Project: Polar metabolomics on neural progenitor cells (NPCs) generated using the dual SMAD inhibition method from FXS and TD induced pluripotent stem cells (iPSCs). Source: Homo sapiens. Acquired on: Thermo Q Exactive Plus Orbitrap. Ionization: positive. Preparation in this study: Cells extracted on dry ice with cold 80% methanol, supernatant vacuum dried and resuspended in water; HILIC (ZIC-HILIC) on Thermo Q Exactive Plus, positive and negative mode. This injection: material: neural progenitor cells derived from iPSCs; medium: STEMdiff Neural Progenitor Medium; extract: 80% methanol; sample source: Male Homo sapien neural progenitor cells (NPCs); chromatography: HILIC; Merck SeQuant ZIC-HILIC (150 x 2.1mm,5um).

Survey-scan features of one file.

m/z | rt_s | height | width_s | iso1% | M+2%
362.101 | 430 | 1.6e5 | 13 | - | -
165.051 | 430 | 1.5e5 | 16 | - | -
243.109 | 430 | 1.4e5 | 16 | - | -
274.092 | 430 | 1.3e5 | 16 | - | -
314.084 | 430 | 1.2e5 | 13 | - | -
134.071 | 430 | 1.1e5 | 46 | - | -
164.093 | 430 | 9.4e4 | 43 | - | -
177.001 | 430 | 7.2e4 | 10 | - | -
101.116 | 430 | 6.8e4 | 60 | - | -
106.087 | 430 | 6.2e4 | 19 | - | -
72.045 | 432 | 1.1e5 | 34 | - | -
105.074 | 432 | 8.5e4 | 40 | - | -
158.165 | 432 | 7.2e4 | 37 | - | -
186.160 | 432 | 6.9e4 | 61 | - | -
252.144 | 432 | 6.2e4 | 23 | - | -
226.122 | 432 | 5.2e4 | 9 | - | -
106.053 | 432 | 4.3e4 | 11 | - | -
416.373 | 433 | 8.8e4 | 36 | - | -
143.118 | 433 | 7.2e4 | 23 | - | -
239.128 | 433 | 6.2e4 | 44 | - | -
225.196 | 433 | 4.8e4 | 10 | - | -
189.123 | 433 | 3.9e4 | 14 | - | -
101.017 | 434 | 1.8e5 | 13 | - | -
188.035 | 434 | 1.7e5 | 10 | - | -
89.079 | 434 | 1.6e5 | 78 | - | -
204.098 | 434 | 1.1e5 | 20 | - | -
247.129 | 434 | 6.4e4 | 40 | - | -
178.097 | 434 | 6.0e4 | 16 | - | -
175.108 | 434 | 5.2e4 | 10 | - | -
150.066 | 434 | 4.9e4 | 13 | - | -
174.149 | 434 | 4.9e4 | 20 | - | -
133.105 | 434 | 4.7e4 | 7 | - | -
134.081 | 434 | 4.2e4 | 9 | - | -
284.196 | 436 | 2.6e5 | 21 | - | -
279.118 | 436 | 1.1e5 | 11 | - | -
340.099 | 436 | 1.1e5 | 11 | - | -
213.160 | 436 | 1.0e5 | 66 | - | -
157.170 | 436 | 8.8e4 | 11 | - | -
474.292 | 436 | 8.7e4 | 13 | - | -
234.185 | 436 | 8.7e4 | 63 | - | -
115.050 | 436 | 4.9e4 | 10 | - | -
168.113 | 436 | 4.2e4 | 11 | - | -
329.041 | 436 | 4.2e4 | 9 | - | -
402.094 | 437 | 1.6e5 | 10 | - | -
110.060 | 437 | 1.0e5 | 41 | - | -
381.115 | 437 | 5.8e4 | 11 | - | -
118.069 | 437 | 5.5e4 | 34 | - | -
197.154 | 437 | 4.4e4 | 16 | - | -
383.217 | 437 | 4.1e4 | 9 | - | -
169.122 | 437 | 3.6e4 | 10 | - | -
291.021 | 439 | 3.0e5 | 10 | - | -
203.102 | 439 | 2.2e5 | 16 | - | -
173.021 | 439 | 1.5e5 | 11 | - | -
544.457 | 439 | 8.1e4 | 39 | - | -
181.108 | 439 | 6.5e4 | 14 | - | -
267.173 | 439 | 6.4e4 | 10 | - | -
224.112 | 439 | 6.3e4 | 23 | - | -
207.138 | 439 | 5.7e4 | 11 | - | -
144.077 | 439 | 5.3e4 | 20 | - | -
112.095 | 439 | 4.3e4 | 21 | - | -
168.102 | 439 | 4.1e4 | 19 | - | -
425.169 | 440 | 1.8e5 | 10 | - | -
292.115 | 440 | 1.2e5 | 10 | - | -
325.035 | 440 | 1.1e5 | 7 | - | -
143.045 | 440 | 9.5e4 | 10 | - | -
168.069 | 440 | 5.8e4 | 6 | - | -
285.013 | 440 | 5.2e4 | 9 | - | -
204.123 | 440 | 4.8e4 | 17 | - | -
140.011 | 440 | 4.5e4 | 7 | - | -
380.112 | 442 | 4.2e5 | 13 | - | -
277.089 | 442 | 3.7e5 | 9 | - | -
195.088 | 442 | 2.1e5 | 128 | - | -
259.092 | 442 | 2.0e5 | 10 | - | -
98.985 | 442 | 1.8e5 | 11 | - | -
406.131 | 442 | 1.3e5 | 9 | - | -
179.093 | 442 | 1.0e5 | 63 | - | -
132.121 | 442 | 1.0e5 | 51 | - | -
178.035 | 442 | 9.0e4 | 67 | - | -
161.111 | 442 | 7.0e4 | 57 | - | -
292.035 | 442 | 6.9e4 | 9 | - | -
150.103 | 442 | 6.7e4 | 36 | - | -
127.050 | 442 | 6.5e4 | 36 | - | -
105.070 | 442 | 5.7e4 | 21 | - | -
300.165 | 443 | 5.3e5 | 7 | - | -
289.049 | 443 | 4.1e5 | 14 | - | -
149.128 | 443 | 2.4e5 | 11 | - | -
204.087 | 443 | 2.1e5 | 30 | - | -
117.066 | 443 | 1.7e5 | 16 | - | -
138.066 | 443 | 1.7e5 | 127 | - | -
235.092 | 443 | 1.6e5 | 11 | - | -
149.082 | 443 | 1.4e5 | 37 | - | -
429.207 | 443 | 1.2e5 | 9 | - | -
147.076 | 443 | 1.2e5 | 29 | - | -
423.140 | 443 | 1.1e5 | 6 | - | -
185.056 | 443 | 9.5e4 | 6 | - | -
352.117 | 443 | 9.1e4 | 13 | - | -
126.895 | 443 | 8.1e4 | 10 | - | -
101.035 | 443 | 7.6e4 | 58 | - | -
241.032 | 443 | 7.1e4 | 6 | - | -
313.176 | 443 | 6.5e4 | 36 | - | -
103.087 | 443 | 6.1e4 | 27 | - | -
85.040 | 443 | 6.0e4 | 33 | - | -
663.453 | 443 | 6.0e4 | 49 | - | -
201.123 | 443 | 5.8e4 | 17 | - | -
332.117 | 444 | 3.8e5 | 9 | - | -
309.042 | 444 | 2.9e5 | 7 | - | -
180.086 | 444 | 1.8e5 | 10 | - | -
168.077 | 444 | 1.8e5 | 11 | - | -
384.150 | 444 | 1.7e5 | 10 | - | -
255.107 | 444 | 1.4e5 | 7 | - | -
272.134 | 444 | 1.3e5 | 10 | - | -
97.040 | 444 | 1.3e5 | 67 | - | -
410.095 | 444 | 1.1e5 | 7 | - | -
254.069 | 444 | 9.5e4 | 9 | - | -
332.075 | 444 | 9.4e4 | 9 | - | -
331.121 | 444 | 9.2e4 | 9 | - | -
295.041 | 444 | 9.1e4 | 7 | - | -
124.897 | 444 | 9.0e4 | 13 | - | -
245.113 | 444 | 8.3e4 | 37 | - | -
472.240 | 444 | 6.9e4 | 6 | - | -
139.050 | 444 | 6.3e4 | 57 | - | -
161.082 | 444 | 4.8e4 | 29 | - | -
187.097 | 444 | 4.2e4 | 14 | - | -
214.099 | 446 | 1.6e5 | 26 | - | -
379.128 | 446 | 9.0e4 | 10 | - | -
176.092 | 446 | 7.6e4 | 56 | - | -
220.064 | 446 | 6.6e4 | 14 | - | -
227.102 | 446 | 6.3e4 | 26 | - | -
198.124 | 446 | 5.2e4 | 30 | - | -
168.065 | 446 | 5.1e4 | 14 | - | -
275.852 | 446 | 4.8e4 | 11 | - | -
123.044 | 446 | 4.0e4 | 6 | - | -
81.070 | 446 | 3.8e4 | 14 | - | -
262.128 | 447 | 4.0e5 | 10 | - | -
182.048 | 447 | 3.5e5 | 9 | - | -
447.172 | 447 | 2.8e5 | 10 | 19 | -
303.090 | 447 | 2.7e5 | 10 | - | -
286.063 | 447 | 2.0e5 | 10 | - | -
251.039 | 447 | 1.8e5 | 10 | - | -
382.063 | 447 | 1.5e5 | 9 | - | -
222.097 | 447 | 1.1e5 | 16 | - | -
408.060 | 447 | 9.4e4 | 10 | - | -
198.965 | 447 | 9.3e4 | 24 | - | -
164.930 | 447 | 9.2e4 | 23 | - | -
366.139 | 447 | 8.8e4 | 13 | - | -
330.129 | 447 | 8.8e4 | 11 | - | -
226.108 | 447 | 8.1e4 | 19 | - | -
186.076 | 447 | 8.0e4 | 30 | - | -
329.016 | 447 | 6.9e4 | 6 | - | -
233.028 | 447 | 5.9e4 | 7 | - | -
251.070 | 447 | 5.9e4 | 17 | - | -
123.081 | 447 | 4.4e4 | 10 | - | -
198.862 | 447 | 4.0e4 | 6 | - | -
80.948 | 449 | 4.6e5 | 29 | - | -
322.106 | 449 | 4.0e5 | 10 | - | -
129.055 | 449 | 3.5e5 | 11 | - | -
165.076 | 449 | 2.7e5 | 10 | - | -
111.044 | 449 | 1.9e5 | 11 | - | -
391.960 | 449 | 1.8e5 | 11 | - | -
147.065 | 449 | 1.5e5 | 11 | - | -
83.050 | 449 | 1.3e5 | 17 | - | -
138.055 | 449 | 1.3e5 | 27 | - | -
96.922 | 449 | 1.1e5 | 27 | - | -
209.083 | 449 | 7.9e4 | 6 | - | -
99.044 | 449 | 7.6e4 | 29 | - | -
203.007 | 449 | 5.8e4 | 14 | - | -
223.173 | 449 | 4.8e4 | 29 | - | -
236.150 | 450 | 2.3e5 | 13 | - | -
192.087 | 450 | 1.1e5 | 14 | - | -
264.108 | 450 | 1.0e5 | 10 | - | -
312.987 | 450 | 7.4e4 | 11 | - | -
234.108 | 450 | 4.8e4 | 10 | - | -
330.083 | 450 | 4.7e4 | 7 | - | -
219.097 | 452 | 5.3e5 | 16 | - | -
230.186 | 452 | 1.0e5 | 7 | - | -
350.101 | 452 | 1.0e5 | 11 | - | -
176.128 | 452 | 6.6e4 | 9 | - | -
176.961 | 452 | 6.2e4 | 10 | - | -
179.126 | 452 | 5.0e4 | 11 | - | -
156.065 | 452 | 4.6e4 | 16 | - | -
241.129 | 453 | 4.3e5 | 11 | 12 | -
313.983 | 453 | 2.9e5 | 16 | - | -
196.865 | 453 | 5.4e4 | 11 | - | -
719.057 | 454 | 2.2e5 | 10 | - | -
503.051 | 454 | 1.3e5 | 11 | - | -
174.087 | 454 | 1.3e5 | 20 | - | -
389.056 | 454 | 1.1e5 | 9 | - | -
181.037 | 454 | 1.0e5 | 9 | - | -
200.007 | 454 | 9.3e4 | 20 | - | -
721.054 | 454 | 8.3e4 | 7 | - | -
158.981 | 454 | 7.4e4 | 21 | - | -
660.063 | 454 | 6.9e4 | 6 | - | -
267.159 | 454 | 6.7e4 | 20 | - | -
658.066 | 454 | 6.2e4 | 6 | - | -
607.059 | 454 | 5.2e4 | 7 | - | -
554.057 | 454 | 4.4e4 | 9 | - | -
140.071 | 454 | 4.0e4 | 21 | - | -
182.092 | 454 | 3.6e4 | 10 | - | -
709.072 | 456 | 5.0e5 | 10 | - | -
717.060 | 456 | 4.8e5 | 11 | - | -
444.056 | 456 | 4.8e5 | 10 | - | -
446.053 | 456 | 4.7e5 | 10 | - | -
336.053 | 456 | 4.1e5 | 11 | - | -
499.057 | 456 | 4.1e5 | 10 | - | -
448.050 | 456 | 3.5e5 | 10 | - | -
179.040 | 456 | 3.5e5 | 10 | - | -
285.047 | 456 | 3.4e5 | 10 | - | -
177.043 | 456 | 3.3e5 | 10 | - | -
501.054 | 456 | 3.0e5 | 10 | - | -
497.060 | 456 | 3.0e5 | 10 | - | -
342.044 | 456 | 3.0e5 | 11 | - | -
223.075 | 456 | 2.5e5 | 11 | - | -
393.050 | 456 | 2.4e5 | 10 | - | -
283.050 | 456 | 2.3e5 | 10 | - | -
391.053 | 456 | 2.3e5 | 10 | - | -
287.044 | 456 | 2.1e5 | 10 | - | -
442.059 | 456 | 1.7e5 | 10 | - | -
194.010 | 456 | 1.6e5 | 20 | - | -
395.047 | 456 | 1.5e5 | 10 | - | -
707.075 | 456 | 1.3e5 | 9 | - | -
450.048 | 456 | 1.2e5 | 10 | - | -
495.062 | 456 | 8.5e4 | 10 | - | -
344.041 | 456 | 7.5e4 | 6 | - | -
605.063 | 456 | 6.3e4 | 6 | - | -
81.034 | 456 | 6.0e4 | 13 | - | -
79.229 | 456 | 4.9e4 | 6 | - | -
383.217 | 456 | 4.8e4 | 20 | - | -
156.984 | 457 | 2.4e5 | 21 | - | -
282.044 | 457 | 1.3e5 | 7 | - | -
234.097 | 457 | 1.2e5 | 11 | - | -
179.068 | 457 | 1.2e5 | 9 | - | -
360.140 | 457 | 8.1e4 | 19 | - | -
200.962 | 457 | 7.1e4 | 19 | - | -
289.041 | 457 | 7.1e4 | 9 | - | -
256.081 | 457 | 6.0e4 | 6 | - | -
163.071 | 457 | 4.8e4 | 10 | - | -
170.081 | 457 | 4.3e4 | 11 | - | -
282.118 | 459 | 5.6e5 | 13 | 14 | -
301.074 | 459 | 4.8e5 | 7 | - | -
198.097 | 459 | 3.6e5 | 6 | - | -
380.048 | 459 | 2.8e5 | 6 | - | -
200.053 | 459 | 2.3e5 | 7 | - | -
346.124 | 459 | 2.3e5 | 7 | - | -
198.011 | 459 | 2.3e5 | 21 | - | -
97.029 | 459 | 2.2e5 | 9 | - | -
180.086 | 459 | 2.0e5 | 9 | - | -
82.945 | 459 | 1.9e5 | 29 | - | -
223.081 | 459 | 1.5e5 | 11 | - | -
85.029 | 459 | 1.4e5 | 19 | - | -
196.007 | 459 | 1.3e5 | 21 | - | -
258.118 | 459 | 1.2e5 | 6 | - | -
347.094 | 459 | 9.7e4 | 7 | - | -
148.060 | 459 | 9.7e4 | 9 | - | -
253.085 | 459 | 8.8e4 | 7 | - | -
169.086 | 459 | 7.2e4 | 6 | - | -
145.050 | 459 | 7.2e4 | 9 | - | -
154.980 | 459 | 5.9e4 | 17 | - | -
250.086 | 460 | 2.6e5 | 30 | - | -
231.097 | 460 | 1.9e5 | 20 | - | -
103.123 | 460 | 1.8e5 | 11 | - | -
76.040 | 460 | 1.4e5 | 54 | - | -
275.135 | 460 | 1.3e5 | 19 | - | -
212.106 | 460 | 1.2e5 | 23 | - | -
592.300 | 460 | 1.0e5 | 16 | 81 | -
152.983 | 460 | 9.2e4 | 20 | - | -
192.050 | 460 | 8.1e4 | 19 | - | -
167.107 | 460 | 8.1e4 | 46 | - | -
337.160 | 460 | 7.3e4 | 9 | - | -
217.894 | 460 | 7.0e4 | 23 | - | -
105.045 | 460 | 5.3e4 | 36 | - | -
181.097 | 460 | 5.3e4 | 13 | - | -
222.035 | 462 | 4.9e5 | 9 | - | -
307.026 | 462 | 4.2e5 | 24 | - | -
349.117 | 462 | 4.1e5 | 17 | - | -
191.103 | 462 | 4.0e5 | 9 | - | -
148.043 | 462 | 2.3e5 | 10 | - | -
177.069 | 462 | 2.1e5 | 10 | - | -
355.171 | 462 | 2.0e5 | 7 | - | -
244.017 | 462 | 1.4e5 | 7 | - | -
182.033 | 462 | 1.4e5 | 30 | - | -
323.000 | 462 | 1.2e5 | 9 | - | -
352.117 | 462 | 8.3e4 | 7 | - | -
230.113 | 462 | 7.2e4 | 14 | - | -
184.030 | 462 | 6.7e4 | 29 | - | -
164.115 | 462 | 6.2e4 | 26 | - | -
314.084 | 462 | 6.0e4 | 9 | - | -
141.006 | 462 | 5.9e4 | 27 | - | -
94.066 | 462 | 5.5e4 | 9 | - | -
384.089 | 462 | 4.7e4 | 6 | - | -
176.143 | 462 | 3.8e4 | 6 | - | -
205.068 | 463 | 5.1e5 | 9 | - | -
260.171 | 463 | 4.1e5 | 10 | - | -
354.077 | 463 | 1.5e5 | 9 | - | -
402.094 | 463 | 1.4e5 | 9 | - | -
201.160 | 463 | 1.3e5 | 11 | - | -
286.139 | 463 | 1.1e5 | 20 | - | -
306.029 | 463 | 9.1e4 | 9 | - | -
348.069 | 463 | 7.2e4 | 6 | - | -
158.165 | 463 | 7.1e4 | 6 | - | -
116.062 | 463 | 6.6e4 | 33 | - | -
263.073 | 464 | 5.2e5 | 11 | - | -
250.051 | 464 | 4.6e5 | 18 | - | -
148.097 | 464 | 2.0e5 | 13 | - | -
151.096 | 464 | 1.8e5 | 47 | - | -
141.051 | 464 | 1.3e5 | 7 | - | -
172.097 | 464 | 8.0e4 | 17 | - | -
236.073 | 464 | 7.5e4 | 6 | - | -
112.112 | 464 | 7.1e4 | 10 | - | -
142.134 | 464 | 6.5e4 | 20 | - | -
126.091 | 464 | 6.0e4 | 40 | - | -
203.052 | 466 | 3.8e5 | 14 | - | -
98.060 | 466 | 3.4e5 | 11 | - | -
261.087 | 466 | 2.7e5 | 18 | - | -
401.214 | 466 | 2.2e5 | 11 | - | -
339.264 | 466 | 2.1e5 | 13 | - | -
193.095 | 466 | 2.0e5 | 13 | - | -
406.131 | 466 | 1.7e5 | 9 | - | -
97.992 | 466 | 1.5e5 | 10 | - | -
328.113 | 466 | 1.4e5 | 10 | - | -
129.139 | 466 | 1.4e5 | 7 | - | -
212.064 | 466 | 1.3e5 | 10 | - | -
175.119 | 466 | 8.4e4 | 7 | - | -
180.138 | 466 | 7.4e4 | 27 | - | -
173.128 | 466 | 5.6e4 | 36 | - | -
186.112 | 466 | 5.4e4 | 47 | - | -
284.196 | 467 | 2.5e5 | 11 | - | -
198.043 | 467 | 2.4e5 | 11 | - | -
283.075 | 467 | 1.7e5 | 9 | - | -
146.165 | 467 | 1.7e5 | 11 | - | -
351.068 | 467 | 1.6e5 | 10 | - | -
180.003 | 467 | 1.5e5 | 9 | - | -
180.062 | 467 | 1.4e5 | 10 | - | -
424.114 | 467 | 1.4e5 | 7 | - | -
277.061 | 467 | 9.0e4 | 7 | - | -
184.181 | 467 | 8.9e4 | 13 | - | -
202.108 | 467 | 8.3e4 | 66 | - | -
219.134 | 469 | 4.5e5 | 10 | - | -
233.035 | 469 | 4.3e5 | 7 | - | -
86.061 | 469 | 4.3e5 | 131 | - | -
381.137 | 469 | 3.2e5 | 18 | - | -
380.151 | 469 | 2.9e5 | 7 | - | -
385.003 | 469 | 2.9e5 | 24 | - | -
214.067 | 469 | 2.8e5 | 7 | - | -
314.137 | 469 | 2.5e5 | 6 | - | -
391.101 | 469 | 2.2e5 | 9 | - | -
305.069 | 469 | 2.1e5 | 10 | - | -
375.198 | 469 | 2.1e5 | 7 | - | -
402.133 | 469 | 1.9e5 | 6 | - | -
193.134 | 469 | 1.3e5 | 39 | - | -
95.086 | 469 | 9.6e4 | 40 | - | -
94.045 | 469 | 9.4e4 | 26 | - | -
290.134 | 469 | 7.4e4 | 24 | - | -
233.063 | 470 | 5.0e5 | 13 | - | -
359.155 | 470 | 4.8e5 | 16 | - | -
161.096 | 470 | 1.8e5 | 145 | - | -
121.063 | 470 | 1.8e5 | 7 | - | -
241.029 | 470 | 1.5e5 | 6 | - | -
252.137 | 472 | 3.4e5 | 11 | - | -
330.073 | 472 | 1.7e5 | 11 | - | -
72.056 | 473 | 3.5e5 | 13 | - | -
115.087 | 473 | 2.3e5 | 112 | - | -
170.032 | 473 | 2.2e5 | 10 | - | -
242.175 | 473 | 1.7e5 | 128 | - | -
237.164 | 473 | 1.6e5 | 75 | - | -
87.079 | 474 | 4.1e5 | 10 | - | -
115.050 | 474 | 3.0e5 | 11 | - | -
132.446 | 474 | 2.9e5 | 13 | - | -
136.048 | 474 | 2.5e5 | 14 | - | -
338.050 | 474 | 2.1e5 | 8 | - | -
132.819 | 476 | 5.6e5 | 7 | - | -
154.059 | 476 | 3.5e5 | 11 | - | -
139.018 | 476 | 3.0e5 | 58 | - | -
145.097 | 476 | 2.5e5 | 27 | - | -
206.147 | 476 | 2.2e5 | 41 | - | -
124.041 | 476 | 1.7e5 | 21 | - | -
284.079 | 476 | 1.6e5 | 18 | - | -
199.108 | 476 | 1.6e5 | 16 | - | -
194.077 | 477 | 4.6e5 | 10 | - | -
389.179 | 477 | 4.0e5 | 11 | - | -
361.087 | 477 | 3.4e5 | 10 | - | -
283.110 | 477 | 3.1e5 | 11 | - | -
343.164 | 479 | 4.9e5 | 13 | - | -
131.082 | 479 | 4.2e5 | 10 | - | -
259.107 | 479 | 4.2e5 | 6 | - | -
242.098 | 479 | 2.3e5 | 7 | - | -
229.129 | 479 | 2.1e5 | 11 | - | -
202.180 | 479 | 2.1e5 | 21 | - | -
111.075 | 479 | 2.0e5 | 10 | - | -
291.119 | 479 | 1.6e5 | 14 | - | -
160.060 | 480 | 3.8e5 | 8 | - | -
73.077 | 480 | 2.8e5 | 8 | - | -
141.138 | 480 | 2.2e5 | 25 | - | -
157.133 | 480 | 2.0e5 | 30 | - | -
222.035 | 481 | 5.5e5 | 10 | - | -
142.050 | 481 | 1.7e5 | 7 | - | -
190.107 | 481 | 1.7e5 | 10 | - | -
152.082 | 481 | 1.4e5 | 8 | - | -
107.061 | 483 | 5.5e5 | 35 | - | -
114.055 | 483 | 5.0e5 | 13 | - | -
116.107 | 483 | 2.4e5 | 7 | - | -
